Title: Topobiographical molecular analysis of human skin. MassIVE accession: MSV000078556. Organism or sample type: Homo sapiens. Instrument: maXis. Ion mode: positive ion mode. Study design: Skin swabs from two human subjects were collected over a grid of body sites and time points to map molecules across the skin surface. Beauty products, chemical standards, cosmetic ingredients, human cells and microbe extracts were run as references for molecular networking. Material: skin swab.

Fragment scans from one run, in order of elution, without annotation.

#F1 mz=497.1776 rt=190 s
107.0500 [666]
133.0622 [256]
151.0377 [999]
169.0481 [392]
185.0804 [226]
233.0810 [208]
249.0458 [202]
275.0878 [184]
295.0801 [274]
297.1464 [589]
298.1526 [339]
303.0335 [238]
305.0232 [196]
313.0901 [476]
315.1601 [220]
363.1385 [190]
405.2223 [190]
459.1326 [238]

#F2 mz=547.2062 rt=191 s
105.0715 [43]
181.0484 [335]
182.0542 [65]
185.0832 [86]
200.0606 [57]
232.8243 [42]
233.0781 [111]
285.1385 [40]
302.8915 [42]
335.1437 [50]
335.1835 [47]
337.1042 [999]
337.1666 [50]
338.1081 [145]
339.1097 [66]
343.1007 [45]
357.0829 [66]
526.9943 [66]

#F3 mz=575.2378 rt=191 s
93.0456 [52]
137.0634 [45]
215.0164 [80]
233.0799 [133]
249.0458 [49]
267.0501 [45]
269.0466 [49]
275.0895 [45]
275.1257 [47]
287.0621 [43]
337.1077 [112]
363.1702 [82]
365.1372 [999]
366.1370 [331]
367.1400 [75]
447.4275 [47]
520.7301 [45]
542.9718 [45]

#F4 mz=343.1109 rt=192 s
104.9757 [46]
105.0341 [316]
106.0382 [46]
137.0609 [107]
163.0747 [999]
164.0786 [171]
181.0499 [326]
182.0510 [68]
186.0845 [44]
199.0580 [64]
211.1337 [56]
249.0468 [44]
251.1991 [59]
265.0070 [68]
281.1205 [44]
296.1404 [42]
325.0905 [56]
327.1571 [71]

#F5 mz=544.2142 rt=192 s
125.0598 [79]
126.0630 [53]
140.0438 [65]
153.0544 [140]
154.0614 [57]
181.0494 [939]
182.0520 [160]
185.0818 [247]
199.0579 [208]
233.0775 [140]
241.0770 [71]
325.0887 [81]
337.1042 [999]
338.1114 [55]
343.1025 [579]
344.1018 [107]
440.1165 [79]
498.4903 [79]

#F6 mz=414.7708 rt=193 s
105.0327 [80]
107.0885 [76]
149.0596 [80]
167.0684 [194]
174.1106 [97]
181.0564 [86]
205.0862 [93]
210.1166 [90]
213.0723 [80]
233.0786 [999]
234.0816 [200]
235.0959 [124]
243.1509 [90]
295.6889 [104]
308.1040 [80]
383.1541 [86]
385.1337 [90]
413.2220 [114]

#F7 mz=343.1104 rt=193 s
105.0337 [385]
111.0438 [75]
127.0434 [52]
131.0815 [67]
149.0574 [71]
159.0788 [64]
163.0758 [999]
164.0782 [236]
169.0116 [51]
181.0485 [187]
199.0606 [80]
203.0922 [51]
211.0946 [77]
230.0756 [69]
265.0117 [60]
283.0269 [69]
295.0511 [71]
326.0961 [67]

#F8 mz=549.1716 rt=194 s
197.0125 [41]
233.0781 [183]
337.1039 [999]
338.1076 [217]
339.1113 [44]
357.0882 [31]
358.0892 [35]
400.0874 [39]
526.9769 [36]

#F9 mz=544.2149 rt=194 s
143.1060 [58]
153.0533 [56]
161.0933 [66]
181.0501 [331]
185.0840 [77]
199.0601 [86]
233.0770 [158]
265.1720 [56]
321.9327 [58]
333.0538 [71]
334.0779 [60]
337.1042 [999]
338.1111 [96]
343.0992 [175]
507.5008 [145]
527.3338 [58]
532.2900 [60]
539.0683 [68]

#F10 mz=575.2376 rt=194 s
110.0592 [67]
137.0605 [55]
179.0058 [73]
181.0519 [62]
190.0400 [62]
215.0270 [87]
225.0718 [55]
233.0771 [180]
288.9852 [53]
337.1031 [82]
338.6541 [55]
363.0371 [224]
365.1349 [999]
365.1806 [78]
366.1363 [402]
367.1410 [98]
381.0450 [111]
453.1464 [64]

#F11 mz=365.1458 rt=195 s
105.0315 [470]
123.0424 [509]
123.1240 [451]
165.1363 [549]
167.0647 [470]
177.1301 [745]
189.0901 [568]
197.0136 [451]
211.0600 [451]
243.1042 [999]
251.1256 [842]
282.0813 [490]
293.6888 [509]
313.1535 [509]
336.2036 [549]
349.1935 [745]
363.1802 [842]
363.2114 [627]

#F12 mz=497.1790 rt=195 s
107.0123 [61]
109.0287 [57]
125.0571 [145]
151.0394 [999]
152.0406 [189]
153.0565 [165]
157.0690 [57]
169.0508 [65]
185.0798 [276]
186.0884 [92]
213.0414 [84]
233.0781 [71]
253.0712 [71]
265.0879 [59]
295.0819 [111]
297.1509 [134]
313.0924 [335]
495.2601 [59]

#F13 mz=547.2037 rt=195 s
137.0564 [152]
173.0052 [79]
180.9958 [79]
185.0844 [79]
199.0775 [89]
227.0837 [89]
231.0709 [73]
233.0815 [82]
279.1703 [76]
285.1115 [70]
286.1161 [92]
287.1428 [70]
335.1808 [98]
336.2983 [70]
337.1045 [999]
338.1126 [123]
340.0717 [70]
371.1499 [76]

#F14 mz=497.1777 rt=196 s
125.0592 [86]
139.0443 [39]
151.0386 [999]
152.0429 [79]
153.0566 [88]
154.0628 [107]
169.0497 [340]
170.0512 [54]
184.0746 [48]
185.0806 [336]
227.0882 [37]
267.1635 [39]
275.0883 [99]
294.1045 [42]
295.0796 [145]
296.0828 [52]
313.0901 [258]
314.0981 [109]

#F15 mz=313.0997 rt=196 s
105.0341 [340]
107.0863 [86]
110.0383 [90]
137.0633 [98]
149.0593 [999]
149.1284 [94]
150.0637 [113]
151.0394 [117]
152.1593 [94]
155.1116 [86]
179.1042 [101]
212.1271 [113]
216.0778 [90]
227.0267 [105]
253.2108 [101]
267.1688 [148]
279.1293 [90]
296.0854 [94]

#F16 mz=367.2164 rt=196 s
251.1266 [56]
309.1674 [61]
347.1143 [32]
350.2052 [36]
365.1348 [999]
365.1909 [57]
365.2274 [37]

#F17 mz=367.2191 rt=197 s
195.1019 [31]
251.1254 [127]
309.1665 [42]
365.1362 [999]
365.1903 [42]

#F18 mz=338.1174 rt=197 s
92.0585 [500]
110.0758 [541]
123.0732 [458]
137.0982 [395]
144.0900 [395]
153.0557 [395]
157.0939 [416]
195.0610 [437]
222.0810 [749]
225.0478 [416]
237.0478 [437]
258.1608 [999]
263.1103 [562]
297.6887 [416]
307.1584 [479]
319.1439 [541]
320.0766 [437]
336.1158 [645]

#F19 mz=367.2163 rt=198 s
251.1230 [95]
291.1580 [37]
293.1473 [34]
309.1678 [62]
365.1358 [999]
365.1906 [114]

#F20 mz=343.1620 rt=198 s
91.0579 [67]
105.0335 [201]
163.0743 [999]
164.0804 [120]
176.0810 [67]
183.0962 [64]
187.0941 [73]
191.0884 [87]
192.0901 [73]
209.0400 [67]
221.1001 [64]
223.1460 [75]
227.0717 [67]
242.1102 [123]
252.0953 [64]
293.1779 [73]
305.1620 [70]
314.1217 [75]

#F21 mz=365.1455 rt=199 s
105.0713 [382]
125.0957 [338]
167.0682 [470]
195.0971 [588]
205.1230 [338]
211.0425 [353]
225.0870 [397]
229.0563 [397]
251.1279 [999]
265.1459 [514]
291.1577 [588]
293.1347 [573]
305.1826 [353]
314.6785 [367]
317.1523 [367]
331.1831 [529]
350.1939 [353]
363.2131 [353]

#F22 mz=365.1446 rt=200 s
96.9931 [478]
142.0044 [565]
143.0702 [478]
147.0814 [478]
152.1150 [521]
164.0469 [478]
182.0724 [478]
204.0366 [500]
234.1120 [478]
242.0852 [478]
251.1240 [891]
255.0966 [543]
291.1657 [521]
293.1266 [521]
304.0999 [565]
309.1650 [999]
324.6743 [543]
347.1542 [651]

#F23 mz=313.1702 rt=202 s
103.0524 [70]
105.0328 [172]
106.0355 [94]
118.0718 [73]
149.0601 [999]
150.0623 [100]
161.0983 [100]
199.0717 [102]
211.0773 [248]
212.0792 [113]
215.0424 [73]
223.0776 [73]
225.0867 [92]
235.0256 [75]
279.1377 [512]
280.1403 [132]
295.1316 [124]
311.1657 [86]

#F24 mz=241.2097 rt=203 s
93.0705 [594]
95.0846 [972]
135.0780 [675]
137.0982 [702]
155.0408 [621]
163.0749 [810]
191.0581 [621]
191.0801 [702]
198.1191 [648]
205.0498 [702]
207.0554 [621]
208.1440 [621]
209.1089 [621]
221.0718 [648]
221.1487 [999]
237.0610 [621]
239.1289 [648]
239.1739 [756]

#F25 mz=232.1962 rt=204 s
105.0347 [390]
106.0867 [245]
109.0976 [182]
114.9707 [182]
117.0887 [191]
127.0845 [218]
127.1126 [209]
149.9868 [200]
155.0621 [182]
161.0887 [173]
171.1369 [999]
172.1398 [463]
191.0543 [291]
193.1249 [227]
196.0620 [191]
207.0326 [227]
222.0811 [200]
230.0510 [200]

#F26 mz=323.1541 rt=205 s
95.0527 [609]
100.0381 [536]
105.0338 [609]
111.1192 [585]
127.0777 [536]
149.1309 [609]
153.0877 [634]
156.0738 [609]
191.1791 [536]
223.0866 [682]
225.1164 [682]
234.1213 [536]
266.0338 [634]
276.7239 [658]
285.2790 [999]
299.0721 [585]
303.2848 [853]
321.1658 [902]

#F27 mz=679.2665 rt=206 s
137.0609 [123]
157.0988 [89]
161.0937 [82]
161.9984 [95]
207.0954 [89]
225.0389 [85]
243.1073 [82]
329.2078 [85]
337.1047 [562]
337.1969 [92]
338.1035 [92]
359.7061 [85]
365.1351 [999]
366.1375 [361]
390.2422 [85]
507.3328 [89]
647.2939 [89]
677.3792 [102]

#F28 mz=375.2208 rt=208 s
102.0566 [88]
107.0431 [92]
117.0715 [84]
125.0975 [84]
157.1263 [107]
181.0679 [88]
204.1021 [114]
242.1745 [999]
243.1760 [213]
273.1240 [110]
274.8452 [88]
275.1782 [107]
300.0535 [88]
311.1440 [92]
324.0909 [92]
327.1620 [92]
356.1852 [95]
373.1199 [132]

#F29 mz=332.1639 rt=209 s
105.0328 [205]
106.0355 [49]
139.0185 [73]
141.0992 [51]
149.0602 [999]
150.0631 [179]
163.1189 [53]
185.0734 [51]
185.9644 [53]
221.1575 [49]
244.0568 [47]
248.1052 [51]
250.1858 [51]
253.1033 [51]
277.1739 [90]
287.1123 [51]
297.1929 [68]
298.1966 [47]

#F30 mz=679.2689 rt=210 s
129.0533 [101]
137.0587 [90]
167.0683 [94]
187.1213 [90]
211.0744 [166]
305.8710 [114]
315.0527 [87]
326.0303 [87]
337.1035 [597]
338.1042 [177]
350.1808 [94]
365.1374 [999]
366.1402 [364]
371.2303 [90]
383.6757 [101]
449.7686 [101]
645.6512 [90]
677.2087 [118]

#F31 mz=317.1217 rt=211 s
105.0001 [89]
105.0334 [176]
105.0714 [72]
107.0559 [69]
137.0960 [66]
145.1253 [78]
149.0587 [999]
150.0640 [158]
215.0533 [81]
241.1182 [69]
252.0986 [78]
271.1432 [83]
279.2235 [72]
280.2011 [69]
293.0452 [72]
300.2123 [104]
315.1728 [72]
315.2187 [113]

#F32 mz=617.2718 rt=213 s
107.0472 [532]
115.0389 [574]
167.0657 [510]
226.1199 [532]
237.1473 [532]
288.1746 [510]
303.1162 [786]
307.7236 [532]
319.1099 [532]
337.1026 [701]
365.1422 [893]
478.2123 [595]
493.7395 [595]
614.2413 [893]
614.7374 [510]
614.7632 [510]
615.2561 [999]
615.2966 [786]

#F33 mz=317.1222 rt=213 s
98.9776 [71]
105.0340 [107]
107.0481 [141]
107.0863 [65]
108.0505 [65]
122.0607 [79]
133.0637 [104]
138.0240 [68]
143.0727 [65]
149.0597 [999]
149.0969 [65]
150.0658 [138]
169.0633 [68]
177.0956 [76]
241.0965 [76]
251.0963 [90]
260.0938 [68]
265.1913 [68]

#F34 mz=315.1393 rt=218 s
95.0469 [58]
105.0339 [311]
106.0375 [69]
111.1129 [60]
147.0452 [58]
149.0596 [999]
150.0625 [259]
151.0429 [86]
172.9292 [75]
189.1310 [63]
227.0596 [72]
267.1570 [63]
269.1202 [66]
269.1854 [75]
277.0613 [72]
279.1867 [69]
281.2769 [72]
307.1587 [86]

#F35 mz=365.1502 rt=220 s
105.0428 [396]
135.0364 [379]
176.0520 [379]
195.1000 [999]
196.1037 [431]
208.1497 [413]
214.0397 [448]
218.1460 [517]
220.1032 [379]
248.1365 [379]
263.0942 [465]
273.1635 [413]
277.1143 [448]
311.2177 [396]
347.1797 [379]
351.1263 [379]
356.1364 [448]
363.1760 [809]

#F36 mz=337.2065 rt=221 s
98.0633 [247]
117.0521 [225]
131.0485 [225]
132.9627 [281]
137.0935 [236]
143.0893 [314]
147.1176 [236]
151.0405 [314]
156.0490 [269]
179.0642 [236]
193.0530 [258]
207.1383 [258]
227.0865 [269]
227.1105 [269]
247.1727 [225]
277.0977 [225]
332.2124 [236]
335.1813 [999]

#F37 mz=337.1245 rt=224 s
125.0909 [84]
133.1005 [84]
137.0588 [136]
158.1024 [77]
165.0035 [81]
207.1071 [103]
225.0570 [77]
236.8032 [92]
249.0395 [110]
267.0565 [84]
281.9879 [81]
288.1567 [81]
291.1696 [77]
294.2173 [77]
300.2054 [103]
321.2055 [88]
322.1790 [96]
335.1833 [999]

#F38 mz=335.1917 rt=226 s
91.0560 [276]
105.0335 [539]
106.0355 [289]
121.0655 [263]
128.0681 [302]
137.0959 [328]
148.0524 [263]
149.0591 [999]
150.0622 [683]
167.0709 [263]
188.0090 [263]
201.0713 [263]
264.1176 [289]
279.1968 [263]
291.9128 [302]
317.2090 [276]
318.2155 [263]
333.1632 [263]

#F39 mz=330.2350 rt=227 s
105.0331 [237]
111.0878 [68]
115.0538 [68]
137.0610 [78]
144.0494 [68]
149.0591 [999]
150.0650 [146]
175.1141 [81]
181.0465 [87]
184.1442 [68]
207.1470 [81]
209.1164 [277]
241.0688 [75]
269.1334 [81]
289.0866 [78]
293.1847 [72]
295.1894 [318]
296.0753 [78]

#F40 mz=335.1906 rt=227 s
137.0960 [491]
141.0703 [368]
143.0728 [491]
149.0609 [999]
150.0660 [841]
151.0675 [350]
163.0758 [350]
163.1418 [385]
201.1447 [421]
202.0933 [385]
213.0258 [438]
241.0812 [403]
280.0081 [456]
289.2220 [421]
298.1591 [403]
299.0867 [456]
317.2198 [385]
325.9227 [385]

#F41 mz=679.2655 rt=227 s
105.0673 [116]
107.0823 [131]
123.0777 [153]
181.0787 [116]
224.0588 [116]
319.1847 [120]
321.6938 [105]
335.1832 [172]
337.1068 [744]
338.1087 [213]
365.1360 [999]
365.1938 [150]
366.1378 [393]
367.1847 [109]
407.9001 [123]
454.9403 [116]
583.3488 [109]
671.3698 [112]

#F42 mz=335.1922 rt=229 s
101.0609 [174]
105.0315 [325]
106.0422 [182]
149.0585 [999]
150.0624 [309]
151.0658 [174]
165.0928 [198]
199.0522 [182]
207.1356 [254]
210.1424 [174]
224.1391 [182]
259.0881 [190]
261.1661 [214]
263.0427 [182]
277.1735 [182]
317.1985 [182]
325.1585 [222]
333.2020 [269]

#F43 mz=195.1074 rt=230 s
105.0335 [999]
106.0400 [126]
107.0867 [86]
119.0894 [58]
121.1048 [70]
123.0429 [291]
124.0478 [61]
133.1003 [58]
135.0711 [67]
135.1155 [123]
136.1198 [86]
141.0182 [61]
164.0776 [77]
175.1472 [120]
177.0902 [169]
185.0842 [64]
193.1560 [104]
195.1111 [104]

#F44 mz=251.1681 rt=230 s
91.0579 [209]
141.0914 [242]
151.0381 [209]
160.9953 [242]
180.9983 [209]
191.1077 [209]
191.1488 [209]
209.0572 [252]
210.0559 [220]
211.9302 [242]
220.1003 [220]
221.0777 [220]
229.0744 [209]
232.0748 [176]
233.1494 [571]
234.1586 [285]
249.1141 [263]
249.1462 [999]

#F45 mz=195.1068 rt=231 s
95.0430 [54]
105.0335 [999]
106.0356 [113]
107.0836 [92]
121.0261 [49]
123.0416 [249]
133.1019 [105]
134.1046 [95]
135.1156 [126]
142.9799 [49]
143.0825 [64]
152.0195 [62]
160.0834 [54]
175.0694 [49]
176.0942 [54]
177.0890 [100]
179.0696 [74]
193.1248 [62]

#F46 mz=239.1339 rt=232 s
104.0670 [43]
105.0337 [471]
106.0378 [149]
117.0909 [43]
149.1455 [47]
149.9771 [45]
151.1456 [41]
155.1488 [54]
163.0760 [999]
164.0813 [295]
171.0676 [58]
181.0813 [54]
200.0520 [60]
205.0150 [54]
216.0921 [62]
219.9352 [45]
223.1341 [65]
236.0052 [52]

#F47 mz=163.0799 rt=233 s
99.0423 [49]
105.0339 [999]
106.0367 [95]
107.0761 [45]
117.9704 [45]
119.0439 [63]
121.9707 [36]
134.0656 [45]
137.1309 [36]
143.0775 [68]
149.0630 [47]

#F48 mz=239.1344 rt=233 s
105.0333 [371]
163.0761 [999]
164.0787 [117]

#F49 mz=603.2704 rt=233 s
105.0694 [52]
107.0843 [45]
135.0781 [45]
143.0823 [52]
156.9993 [47]
211.1264 [47]
261.1111 [206]
312.6646 [56]
325.1979 [49]
365.1357 [999]
366.1373 [237]
367.1408 [56]
389.2258 [49]
404.7140 [49]
416.0761 [74]
425.2553 [54]
477.2290 [47]
601.3134 [52]

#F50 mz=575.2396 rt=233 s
135.0850 [46]
146.0970 [53]
150.0623 [44]
151.0699 [44]
190.1167 [44]
261.1083 [230]
262.1172 [48]
265.1720 [44]
294.0092 [44]
329.0998 [51]
335.1744 [58]
337.1045 [999]
338.1096 [120]
339.0531 [44]
365.1331 [150]
366.1359 [58]
386.1996 [48]
455.1650 [51]

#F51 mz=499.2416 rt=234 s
105.0714 [56]
114.0940 [59]
119.0851 [56]
123.1152 [56]
155.0324 [64]
208.0552 [67]
237.1520 [64]
259.1000 [113]
261.0697 [56]
261.1093 [999]
262.1107 [166]
263.1169 [59]
317.0887 [59]
343.2100 [59]
421.1324 [64]
427.0695 [59]
432.2043 [64]
497.2404 [79]

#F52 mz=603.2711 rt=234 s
109.0665 [64]
131.0827 [73]
139.0772 [64]
151.0357 [67]
179.0037 [67]
179.0856 [67]
201.0601 [70]
231.1435 [70]
261.1099 [281]
270.1292 [67]
323.1825 [70]
361.2426 [64]
365.1369 [999]
366.1372 [240]
393.1917 [64]
397.2094 [70]
405.2542 [88]
567.3252 [67]

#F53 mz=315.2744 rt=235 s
105.0340 [329]
135.0827 [74]
137.9937 [106]
149.0598 [999]
150.0633 [193]
171.0702 [71]
172.0181 [64]
194.0711 [68]
198.1257 [74]
207.1328 [93]
211.0658 [90]
212.2008 [941]
213.2047 [216]
214.2026 [74]
267.0922 [68]
273.1078 [97]
279.1670 [77]
279.1936 [84]

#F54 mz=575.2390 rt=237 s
143.1084 [79]
147.0790 [46]
178.0971 [45]
190.0618 [50]
261.1093 [409]
262.1157 [100]
305.1584 [43]
337.0178 [46]
337.1042 [999]
338.1061 [252]
339.1214 [52]
340.0712 [59]
358.0779 [147]
445.1505 [43]
455.6782 [43]
510.6162 [48]
543.0130 [43]
554.3063 [43]

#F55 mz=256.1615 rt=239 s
105.0340 [309]
106.0362 [52]
163.0759 [999]
164.0796 [129]
239.1251 [35]

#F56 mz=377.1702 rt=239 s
105.0334 [104]
107.0843 [48]
109.0623 [45]
160.9894 [100]
173.0182 [56]
179.0007 [74]
191.1653 [45]
195.1138 [45]
197.0109 [147]
245.1358 [50]
249.1009 [69]
258.1015 [999]
259.1027 [78]
260.0955 [45]
268.0775 [56]
278.0850 [45]
295.0855 [87]
313.0926 [95]

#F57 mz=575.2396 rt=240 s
92.0566 [36]
105.0326 [30]
125.0975 [32]
178.9991 [46]
191.0113 [30]
259.1457 [33]
261.1087 [302]
262.1116 [42]
291.1829 [37]
336.0872 [32]
337.1044 [999]
338.1097 [221]
339.1162 [56]
358.0812 [60]
365.1371 [48]
375.2056 [30]
447.1678 [49]
482.1669 [36]

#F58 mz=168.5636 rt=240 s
95.0469 [153]
97.0284 [159]
99.0443 [980]
101.0229 [407]
105.0346 [503]
106.0416 [185]
107.0853 [999]
111.0060 [153]
111.0439 [681]
115.0069 [235]
125.0970 [235]
129.0555 [210]
134.9717 [153]
143.0703 [153]
153.0895 [255]
154.0560 [197]
157.0487 [172]
166.0568 [598]

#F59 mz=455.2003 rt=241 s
110.9788 [188]
139.0068 [168]
139.1029 [154]
160.9903 [168]
164.0827 [188]
193.1221 [161]
227.0597 [322]
231.0529 [181]
261.1107 [469]
263.1136 [154]
298.0868 [154]
327.8349 [174]
334.0961 [168]
407.1681 [161]
439.1263 [181]
439.2346 [228]
452.2798 [221]
453.2045 [999]

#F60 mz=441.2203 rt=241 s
127.0710 [750]
136.0410 [963]
143.9993 [785]
145.0534 [785]
155.0571 [821]
220.0354 [821]
233.1792 [785]
261.1052 [785]
270.1258 [892]
311.1686 [892]
329.1574 [999]
344.1240 [928]
358.4402 [892]
359.1746 [856]
367.1654 [785]
391.2917 [892]
427.1720 [892]
439.2876 [821]

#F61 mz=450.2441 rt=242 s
110.9809 [95]
112.0517 [91]
127.0442 [88]
155.0728 [98]
156.0739 [113]
183.0962 [88]
197.0129 [88]
207.1012 [95]
216.0632 [95]
227.1286 [155]
236.0846 [144]
245.1390 [172]
316.1406 [102]
335.1812 [106]
413.2141 [102]
433.2077 [999]
434.2126 [334]
435.2123 [95]

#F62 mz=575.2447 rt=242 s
125.0953 [57]
184.9843 [55]
216.0369 [57]
241.1614 [55]
261.1091 [761]
262.1129 [156]
337.0534 [53]
337.1047 [999]
338.1067 [266]
339.1143 [122]
340.0667 [162]
341.0670 [67]
358.0789 [122]
359.0843 [73]
365.1415 [65]
393.6589 [51]
432.1340 [53]
521.8873 [59]

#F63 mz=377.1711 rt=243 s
105.0341 [50]
160.9905 [50]
178.9990 [30]
197.0114 [53]
215.0269 [50]
258.1010 [999]
259.1031 [136]
260.0979 [36]
277.0737 [69]
295.0858 [73]
313.0981 [46]

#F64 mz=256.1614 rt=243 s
105.0340 [243]
117.0901 [104]
123.0439 [33]
163.0758 [999]
164.0789 [109]
239.1264 [85]

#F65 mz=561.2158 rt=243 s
117.0070 [79]
160.9905 [243]
161.9934 [91]
179.0016 [140]
197.0132 [222]
199.1216 [79]
215.0203 [249]
261.1074 [155]
295.0856 [106]
313.0900 [97]
323.0792 [999]
324.0831 [383]
341.0918 [404]
342.0886 [100]
432.2332 [85]
515.1929 [319]
515.2589 [85]
516.1923 [88]

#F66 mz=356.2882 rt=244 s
105.0354 [890]
123.1164 [456]
123.1350 [521]
141.0867 [434]
163.0760 [890]
175.0010 [586]
185.1167 [500]
191.0362 [521]
222.1136 [477]
223.1430 [500]
224.1331 [434]
244.0972 [564]
257.0567 [456]
258.0998 [999]
267.1636 [456]
275.1321 [521]
309.0958 [564]
354.2315 [456]

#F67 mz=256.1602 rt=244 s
105.0337 [234]
117.0913 [189]
163.0763 [999]
164.0792 [151]
191.0546 [35]
197.0803 [49]
209.0642 [43]
215.0215 [41]
239.1305 [59]

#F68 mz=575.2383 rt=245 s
95.0876 [54]
147.1128 [46]
162.9945 [48]
206.1581 [48]
225.0867 [63]
238.1403 [46]
261.1097 [416]
262.1147 [81]
302.1927 [46]
337.1034 [999]
338.1078 [282]
340.0715 [63]
350.1956 [48]
365.1371 [82]
366.1415 [58]
367.1426 [50]
454.6560 [52]
512.9642 [48]

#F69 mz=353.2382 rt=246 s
107.0843 [222]
135.1150 [188]
156.1136 [188]
181.0548 [179]
185.1114 [196]
187.1430 [179]
195.1009 [196]
243.1756 [188]
256.1363 [214]
256.1745 [214]
258.2503 [222]
289.1132 [231]
311.0634 [205]
331.3159 [205]
332.2343 [196]
333.1977 [188]
335.2210 [333]
351.2179 [999]

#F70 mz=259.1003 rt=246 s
106.0377 [379]
106.0838 [603]
126.9635 [362]
135.0064 [362]
139.0732 [258]
147.1177 [379]
164.0785 [896]
199.1682 [999]
200.1730 [413]
211.1553 [465]
219.0397 [448]
223.0955 [396]
225.1792 [413]
227.1676 [465]
231.0558 [396]
247.0885 [517]
257.2479 [362]

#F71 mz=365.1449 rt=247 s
106.0396 [771]
121.1071 [628]
139.0724 [714]
155.0745 [714]
158.0948 [999]
168.0747 [771]
178.0839 [657]
181.1241 [685]
193.0973 [628]
208.0838 [714]
229.1978 [628]
243.0954 [628]
250.7617 [742]
255.1032 [657]
265.1429 [714]
305.1446 [657]
309.2007 [657]
363.2132 [971]

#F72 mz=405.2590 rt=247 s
97.1029 [43]
125.0962 [95]
171.1026 [161]
189.1128 [136]
211.1300 [32]
217.1433 [169]
218.1445 [32]
227.1280 [202]
228.1343 [42]
245.1381 [299]
246.1415 [53]
313.2004 [36]
369.2280 [363]
370.2277 [50]
387.2368 [999]
388.2430 [156]
389.2428 [60]
403.2157 [34]

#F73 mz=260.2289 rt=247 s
106.0867 [347]
109.0976 [206]
125.0975 [165]
125.8480 [173]
133.0614 [173]
139.0677 [173]
161.9580 [157]
171.0728 [206]
175.1167 [182]
185.1546 [157]
189.1611 [190]
199.1698 [999]
201.1328 [182]
209.1521 [322]
217.1019 [190]
218.0697 [248]
225.1374 [165]
235.1049 [198]

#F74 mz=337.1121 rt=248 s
91.0541 [322]
121.1005 [322]
133.9251 [322]
167.9870 [372]
182.0779 [660]
215.0707 [322]
220.1387 [356]
235.0775 [339]
255.8913 [491]
272.8777 [322]
278.2276 [339]
293.0961 [356]
293.1744 [322]
298.1418 [406]
322.0218 [322]
325.7076 [305]
335.1854 [999]
335.2417 [339]
